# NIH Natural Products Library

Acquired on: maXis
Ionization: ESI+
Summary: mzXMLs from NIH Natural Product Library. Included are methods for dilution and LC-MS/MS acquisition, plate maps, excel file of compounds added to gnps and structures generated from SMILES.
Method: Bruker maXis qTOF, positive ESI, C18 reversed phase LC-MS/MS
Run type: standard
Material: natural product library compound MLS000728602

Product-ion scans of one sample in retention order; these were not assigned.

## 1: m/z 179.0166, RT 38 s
m/z  intensità
101.004  999
99.989  591
134.961  559
109.860  440
173.897  430
133.012  322

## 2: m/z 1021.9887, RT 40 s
m/z  intensità
943.982  999
828.550  478
107.041  414
350.962  414
833.857  404
944.986  393
853.571  361
944.127  351
945.029  330
931.504  308
940.150  308
945.006  181
948.872  106
933.054  85

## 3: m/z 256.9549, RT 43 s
m/z  intensità
134.957  999
101.947  379
178.917  370
132.093  314
134.977  314
138.958  306
179.962  242
102.924  234
152.973  226
169.918  210

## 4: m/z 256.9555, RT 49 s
m/z  intensità
134.953  999
152.975  534
98.976  514
194.914  485
127.077  466
148.960  466
168.923  446
114.057  437
152.950  427
234.938  427
146.941  281
102.930  262
170.976  262
254.906  262
213.059  252
218.930  242
183.912  204
169.926  165

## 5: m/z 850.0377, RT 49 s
m/z  intensità
807.998  999
667.789  388
191.029  359
366.134  359
625.220  340
553.975  310
630.706  310
299.923  301
644.749  281
810.024  271
647.689  262
648.682  252
539.844  223
544.478  184
633.068  184
708.726  145
547.855  126
543.967  116

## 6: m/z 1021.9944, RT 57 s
m/z  intensità
943.984  999
353.266  662
734.682  540
263.202  418
866.627  377
856.037  357
944.981  316
913.977  306
945.564  285
826.602  275
944.120  275
945.050  275
490.839  265
740.715  255
842.494  245
614.156  235
945.992  235
928.444  214

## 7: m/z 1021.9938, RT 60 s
m/z  intensità
943.982  999
643.647  480
351.328  442
100.116  413
528.509  403
107.965  355
249.039  336
922.046  317
945.999  279
158.013  259
538.877  259
804.612  259
944.145  230
624.757  221
751.829  221
917.941  221
943.375  221
945.950  211

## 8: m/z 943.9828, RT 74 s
m/z  intensità
765.776  999
594.731  853
694.707  853
729.654  779
496.801  755
743.774  731
829.988  658
574.792  633
396.917  609
639.720  609
436.894  536
253.009  512
657.623  512
132.984  244
446.300  122

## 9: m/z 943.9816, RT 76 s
m/z  intensità
943.978  999
416.280  555
624.672  464
413.940  444
440.800  414
756.606  313
580.987  303
782.677  303
700.694  293
611.899  282
926.935  272
275.297  50

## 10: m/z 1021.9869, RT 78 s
m/z  intensità
943.995  999
540.366  339
101.002  296
945.005  296
528.486  253
887.688  247
752.730  240
161.029  222
675.810  222
943.815  204
869.231  191
404.807  185
615.711  179
944.934  166
465.860  160
833.248  160
944.463  148
948.498  148

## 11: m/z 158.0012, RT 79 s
m/z  intensità
107.961  999
116.006  980
134.965  905
115.969  622
106.967  339

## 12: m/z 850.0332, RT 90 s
m/z  intensità
808.009  999
236.965  489
368.346  489
564.971  489
577.989  408
567.956  387
390.217  377
552.018  377
543.948  357
591.784  347
822.585  296
544.060  265
428.811  173
819.597  173
257.929  51
810.420  51

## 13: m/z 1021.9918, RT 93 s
m/z  intensità
943.982  999
807.226  347
571.808  256
945.965  250
462.741  244
101.004  238
379.848  201
944.994  195
593.774  183
905.697  171
911.727  171
201.993  140
494.678  122
939.458  116
832.488  110
926.831  97
920.443  73
610.698  55

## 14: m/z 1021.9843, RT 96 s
m/z  intensità
943.993  999
901.630  401
944.976  364
781.609  345
235.106  327
363.887  327
714.789  290
848.089  290
809.570  280
1003.677  280
943.527  271
944.138  271
686.886  243
753.893  243
714.693  233
553.693  215
944.328  215
1001.963  215

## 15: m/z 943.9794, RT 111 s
m/z  intensità
107.967  999
474.903  908
490.808  886
690.668  818
776.670  749
722.814  704
733.006  659
768.372  659
735.740  613
789.955  613
319.145  590
790.990  568
510.747  545
505.718  522
785.849  500
739.421  477
717.692  431
360.432  363

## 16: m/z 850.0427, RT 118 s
m/z  intensità
808.006  999
176.035  443
608.733  381
492.759  371
593.916  340
690.715  340
671.780  299
319.938  237
680.693  216
738.761  175
473.849  165
659.641  144
129.922  51
412.185  51
575.040  51

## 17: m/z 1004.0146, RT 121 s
m/z  intensità
943.995  999
778.124  330
788.361  308
238.290  255
560.844  240
275.094  233
437.843  203
945.031  195
413.381  98
251.063  38

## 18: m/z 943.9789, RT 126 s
m/z  intensità
682.922  999
690.161  586
718.850  543
617.713  434
178.923  217

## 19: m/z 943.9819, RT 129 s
m/z  intensità
943.979  999
177.043  340
148.962  333
541.806  326
802.659  297
922.033  282
216.920  261
772.665  145
522.864  116
686.117  36
841.030  36
930.186  36

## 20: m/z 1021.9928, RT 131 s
m/z  intensità
943.983  999
944.992  755
542.797  511
317.210  500
892.545  422
107.965  366
619.083  344
413.908  322
891.760  322
1001.957  300
782.950  278
589.833  266
944.046  255
667.828  211
643.677  178
808.658  166
827.672  144
441.967  55

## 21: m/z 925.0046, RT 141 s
m/z  intensità
922.010  999
923.014  275
789.994  107
565.956  77
677.980  57
790.250  57
247.926  56
922.793  54
923.125  50
249.919  43
657.836  43
227.928  41
329.987  39
676.906  38
679.023  38
922.274  38
233.901  37
678.960  37

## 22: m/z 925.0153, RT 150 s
m/z  intensità
922.013  999
923.022  318
789.994  148
677.986  135
545.966  82
565.962  68
350.973  67
436.961  59
584.831  59
657.973  58
516.164  55
592.616  54
807.832  54
770.989  51
248.917  50
679.008  50
563.968  49
566.948  49

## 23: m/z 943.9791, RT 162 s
m/z  intensità
107.965  999
318.722  951
565.998  927
709.133  666
740.867  618
690.961  547
525.466  476
783.714  404
564.148  262

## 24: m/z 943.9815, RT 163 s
m/z  intensità
943.970  999
107.969  330
216.926  292
817.518  230
658.644  138
843.979  123
357.822  61

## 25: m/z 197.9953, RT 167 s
m/z  intensità
138.954  999
101.948  510
169.073  489
182.077  468
120.955  425
174.975  234

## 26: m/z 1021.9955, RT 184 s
m/z  intensità
943.974  999
855.769  576
611.609  565
181.083  521
484.357  456
573.642  413
681.768  413
747.676  348
566.855  337
635.729  337
944.095  326
749.173  304
851.582  304
945.007  293
677.710  282
944.019  250
923.013  228
744.599  185

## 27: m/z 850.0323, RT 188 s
m/z  intensità
807.998  999
470.804  599
295.883  488
724.661  433
726.977  389
425.799  366
808.997  366
788.019  355
795.945  322
568.699  300
468.836  278
424.888  266
604.829  266
678.730  266
371.205  233
638.813  200
698.766  155
833.356  55

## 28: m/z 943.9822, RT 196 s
m/z  intensità
536.956  999
783.501  903
761.320  788
715.235  749
759.602  730
657.071  711
707.680  711
133.982  691
418.825  691
656.061  596
724.644  596
687.720  557
673.126  538
466.211  480
634.860  461
653.138  442
721.690  423
883.884  288

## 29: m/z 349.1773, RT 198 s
m/z  intensità
246.008  999
247.982  926
185.055  853
266.952  853
216.923  828
142.951  804
135.016  731
236.071  682
284.901  609
208.988  268
171.027  195
143.931  122
247.086  122

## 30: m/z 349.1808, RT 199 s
m/z  intensità
349.183  999
228.175  421
142.944  351
250.867  351
247.039  336
237.011  273
251.788  273
293.167  258
129.072  211
267.026  101

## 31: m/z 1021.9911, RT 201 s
m/z  intensità
943.995  999
864.225  580
942.982  494
600.144  473
649.202  473
480.440  451
771.077  419
945.012  376
689.720  365
945.924  365
711.710  344
791.930  344
860.345  311
574.872  279
724.971  279
945.979  204
506.178  193
944.204  140

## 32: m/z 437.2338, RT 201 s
m/z  intensità
318.277  999
365.403  884
176.891  730
404.178  576
378.340  519
385.063  519
229.934  500
265.062  500

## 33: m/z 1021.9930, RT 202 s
m/z  intensità
943.986  999
799.302  446
843.077  421
944.992  314
942.255  305
751.174  281
910.622  264
636.813  256
941.559  256
890.851  231
1021.989  182
906.627  149
642.753  66
375.796  41

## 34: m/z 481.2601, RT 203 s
m/z  intensità
481.261  999
320.896  441
327.187  396
390.999  378
279.099  315
306.887  306
359.318  279
164.036  234
316.997  207
377.814  189
323.225  180
358.236  171

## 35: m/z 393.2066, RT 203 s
m/z  intensità
393.211  999
149.023  165
298.838  162
249.872  160
163.860  145
217.991  140
329.908  134
104.013  129
290.865  123
198.961  112
310.132  112
325.152  106
171.113  92
368.033  84
305.164  81
173.100  78
335.378  78
204.001  70

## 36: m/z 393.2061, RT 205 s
m/z  intensità
393.210  999
307.191  454
149.020  330
344.915  330
331.229  322
245.927  314
267.001  305
294.860  305
242.060  297
389.101  289
390.040  289
328.864  281
376.203  281
287.056  256
294.922  256
164.948  248
356.878  215
325.232  206

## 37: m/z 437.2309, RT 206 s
m/z  intensità
437.236  999
194.117  95
320.180  93
270.102  89
372.890  85
138.053  81
351.876  79
407.663  79
251.233  74
296.842  74
226.953  72
296.184  72
297.882  72
321.189  72
405.356  72
175.120  70
431.287  70
216.001  68

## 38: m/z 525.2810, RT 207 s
m/z  intensità
525.278  999
387.854  434
333.918  368
308.878  358
181.952  339
388.948  339
319.934  330
150.965  302
281.181  283
523.142  273
484.747  236
202.148  94
126.145  47
139.073  47

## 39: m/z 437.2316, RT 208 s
m/z  intensità
437.236  999
345.857  146
392.650  121
153.892  116
149.023  111
306.968  111
199.084  109
259.098  109
296.849  106
188.072  104
115.051  99
133.984  99
368.885  99
316.876  94
329.160  72
384.689  72
310.928  69
296.880  62

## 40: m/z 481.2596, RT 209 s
m/z  intensità
481.263  999
355.848  207
235.136  183
209.924  176
323.891  149
203.909  145
230.977  145
367.113  145
345.765  131
162.069  114
340.104  111
353.917  90
338.245  55
349.904  38
363.993  35

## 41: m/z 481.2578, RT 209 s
m/z  intensità
481.265  999
221.138  117
288.974  113
383.904  100
371.865  96
441.724  88
388.779  86
199.092  84
176.910  82
479.245  82
318.785  80
330.862  74
274.896  70
414.276  66
357.837  62
207.853  55
394.917  55
363.173  53

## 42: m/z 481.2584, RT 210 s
m/z  intensità
481.264  999
461.291  117
148.000  106
369.072  106
317.823  95
344.840  91
359.224  91
415.135  84
254.077  82
464.370  82
258.900  80
359.884  80
446.014  75
176.032  69
365.323  66
479.393  64
451.935  47
475.792  42

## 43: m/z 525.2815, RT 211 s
m/z  intensità
525.288  999
221.020  395
299.788  367
321.924  338
343.961  309
354.869  309
328.261  302
431.953  302
134.861  295
153.073  288
274.902  280
208.793  273
241.005  273
428.774  273
238.899  230
510.927  216
299.878  201
390.881  165

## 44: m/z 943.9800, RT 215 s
m/z  intensità
943.988  999
381.044  426
565.766  426
370.910  400
897.362  382
321.010  356
763.101  356
687.037  339
496.956  295
595.206  278
770.818  278
673.148  209
521.163  191
743.779  174
389.226  165
572.794  165
838.697  139
325.142  122

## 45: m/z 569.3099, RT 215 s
m/z  intensità
569.315  999
320.882  201
329.965  190
327.911  170
132.984  159
210.975  155
324.002  143
532.763  143
389.062  135
438.926  135
482.291  128
245.029  124
453.142  112
199.095  108
520.200  108
350.105  105
567.291  85
537.243  77

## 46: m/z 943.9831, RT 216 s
m/z  intensità
713.852  999
318.033  866
305.247  755
628.738  755
779.690  710
867.688  710
441.289  688
597.792  688
738.404  666
923.660  666
940.064  666
609.740  621
319.073  599
584.755  599
743.763  599
323.089  577
666.714  444
510.950  266

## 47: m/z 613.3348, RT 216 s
m/z  intensità
613.339  999
189.971  427
551.223  403
428.144  370
445.031  370
156.954  354
203.069  330
283.884  330
340.930  330
487.050  330
315.062  306
408.363  306
269.021  282
545.969  282
451.884  266
371.853  258
133.980  250
510.873  250

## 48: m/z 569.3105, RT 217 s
m/z  intensità
569.317  999
167.143  474
215.028  412
315.157  391
565.969  391
270.092  381
118.956  350
461.479  350
154.943  330
321.920  330
380.186  330
522.787  330
368.992  319
340.886  309
381.907  278
550.830  268
323.984  237
419.417  237

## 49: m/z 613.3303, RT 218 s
m/z  intensità
214.179  999
156.945  946
187.058  838
588.805  803
372.837  785
570.310  785
459.844  767
132.991  749
433.112  749
390.858  695
608.168  695
135.005  678
306.982  678
327.969  678
472.962  606
139.005  553
225.014  517
213.242  500

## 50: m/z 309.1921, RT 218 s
m/z  intensità
158.098  999
110.070  674
138.101  650
170.098  638
108.081  602
200.111  602
243.045  578
263.167  578
128.055  541
194.097  517
195.108  517
210.089  517
167.071  505
130.060  493
183.111  481
199.987  481
274.157  481
231.098  469

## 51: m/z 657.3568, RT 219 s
m/z  intensità
350.955  999
387.964  897
303.120  796
651.737  677
407.853  627
297.052  610
296.072  576
444.708  576
471.090  542
459.221  423
655.852  322
364.366  169
395.400  169
655.212  136
475.176  85

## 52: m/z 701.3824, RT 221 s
m/z  intensità
107.968  999
481.916  975
336.210  952
639.302  952
408.009  928
542.422  928
467.963  904
268.838  880
340.313  880
540.149  880
340.060  856
446.805  832
412.905  785
468.200  785
247.105  761
372.948  761
624.618  761
227.097  738

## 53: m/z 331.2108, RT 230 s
m/z  intensità
331.213  999
274.939  558
295.076  460
214.115  431
214.923  392
107.086  362
242.085  313
269.292  88

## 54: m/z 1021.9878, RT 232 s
m/z  intensità
943.992  999
759.389  552
301.908  485
527.242  457
674.589  380
518.803  371
591.763  371
943.942  361
107.969  323
553.749  323
698.677  314
520.082  304
1001.944  304
467.024  285
879.110  285
628.807  276
770.673  247
736.696  238

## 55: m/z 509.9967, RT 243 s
m/z  intensità
383.702  999
293.150  928
332.915  803
218.100  749
133.980  714
133.087  535
220.940  535
422.982  518
151.950  89

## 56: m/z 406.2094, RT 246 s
m/z  intensità
250.124  999
144.082  566
251.127  287
220.076  208
218.102  205
235.096  203
260.102  200
262.125  199
145.086  190
288.104  190
234.093  157
130.067  152
233.082  143
121.063  116
248.103  113
219.103  112
176.068  99
143.074  91

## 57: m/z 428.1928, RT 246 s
m/z  intensità
179.077  999
341.169  719
283.103  505
241.088  483
147.131  451
298.982  430
107.965  408
280.898  354
272.998  344
413.171  344
282.110  269
181.801  236

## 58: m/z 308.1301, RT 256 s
m/z  intensità
265.110  999
266.124  500
264.096  444
260.099  380
220.076  373
223.060  373
225.758  373
132.963  365
252.917  365
234.105  317
250.067  293
250.092  293
293.101  246
223.089  238
137.035  151
227.079  151
137.066  63
137.143  55

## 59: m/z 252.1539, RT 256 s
m/z  intensità
220.972  999
109.083  918
164.988  795
213.062  612

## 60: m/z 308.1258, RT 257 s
m/z  intensità
265.109  999
117.071  387
264.098  387
258.925  370
167.089  362
294.105  346
173.905  330
173.024  322
192.874  322
266.110  314
293.109  306
308.130  266
239.086  258
158.070  250
240.091  226
256.274  113
145.160  89

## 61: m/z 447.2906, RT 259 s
m/z  intensità
240.122  999
186.069  774
281.983  718
189.108  675
274.932  619
296.065  507
107.971  450
257.100  394
298.842  366
202.930  352
291.765  253
236.206  183

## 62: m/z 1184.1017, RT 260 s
m/z  intensità
263.117  999
943.992  733
801.707  476
944.982  476
867.812  380
281.128  361
717.842  352
1009.519  352
1033.807  342
814.505  333
817.018  323
846.103  323
250.168  314
944.068  314
746.730  295
877.690  295
942.342  295
424.036  276

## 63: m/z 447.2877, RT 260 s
m/z  intensità
224.051  999
149.020  935
327.098  935
361.669  935
147.066  850
252.864  808
323.225  786
306.076  680
441.792  298
177.093  234

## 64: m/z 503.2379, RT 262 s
m/z  intensità
263.117  999
264.120  187
281.136  139
263.061  98
343.264  89
168.988  85
261.118  83
282.129  80
332.868  80
144.081  78
359.164  74
380.990  72
182.019  70
229.138  67
232.932  65
193.051  63
389.215  63
265.114  57

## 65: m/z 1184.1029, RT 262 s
m/z  intensità
943.990  999
263.115  810
281.137  283
944.992  218
1002.909  193
716.647  189
391.279  171
819.260  164
775.600  156
282.130  153
770.885  149
830.676  134
871.110  134
1066.643  131
946.036  116
678.711  113
772.942  109
788.720  105

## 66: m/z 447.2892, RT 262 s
m/z  intensità
447.292  999
188.799  341
287.137  297
189.122  285
158.955  278
189.092  272
115.060  240
178.122  240
190.106  228
198.030  228
258.938  215
284.875  190
445.271  190
161.017  164
316.162  152
388.148  145
229.075  133
322.099  126

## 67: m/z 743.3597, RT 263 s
m/z  intensità
263.117  999
264.119  193
281.128  108
265.119  62
282.130  38
339.157  31
146.822  26
268.231  26
236.144  25
324.267  25
263.180  24
349.163  24
167.035  22
503.232  22
180.954  21
186.841  20
217.075  20
266.126  20

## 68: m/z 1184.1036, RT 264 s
m/z  intensità
943.998  999
263.117  837
339.157  596
264.122  429
340.153  356
944.981  324
218.268  309
731.826  282
281.126  256
247.218  251
129.985  214
265.119  214
221.082  194
341.169  194
283.130  188
945.037  178
282.130  173
916.620  167

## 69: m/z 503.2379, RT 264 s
m/z  intensità
263.117  999
264.117  278
302.081  115
221.025  106
222.902  106
243.020  106
281.074  96
340.170  96
264.147  94
281.133  88
282.128  84
150.123  80
255.176  80
260.998  80
320.960  80
439.122  80
191.010  78
195.094  78

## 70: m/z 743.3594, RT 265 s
m/z  intensità
263.117  999
264.119  205
281.126  126
265.122  26
339.160  26
311.103  20

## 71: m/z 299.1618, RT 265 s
m/z  intensità
241.133  999
144.082  797
117.071  606
214.867  584
206.061  574
229.841  563
104.920  531
141.070  531
117.090  489
166.077  489
101.945  478
105.069  478
115.064  468
187.091  457
293.120  457
194.111  446
242.152  436
167.085  425

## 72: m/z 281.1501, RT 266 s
m/z  intensità
179.098  999
105.066  874
153.069  739
167.088  624
205.108  614
141.071  593
128.062  572
145.069  541
169.099  541
156.097  531
168.103  531
252.074  520
178.095  500
204.100  500
154.082  489
147.080  479
152.065  448
181.099  437

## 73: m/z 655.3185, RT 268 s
m/z  intensità
339.158  999
340.159  180
341.172  114
339.414  45
219.142  44
426.876  44
208.916  43
226.800  42
342.173  41
161.056  40
337.140  40
222.205  38
319.141  38
340.118  38
504.898  38
367.987  36
389.929  36
418.125  36

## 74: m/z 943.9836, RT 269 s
m/z  intensità
339.160  999
311.110  563
480.483  553
275.087  531
383.059  510
261.005  489
284.213  478
290.987  478
547.011  468
341.176  457
626.957  457
837.498  457
457.171  425
520.137  414
340.170  404
415.212  404
220.937  393
467.945  393
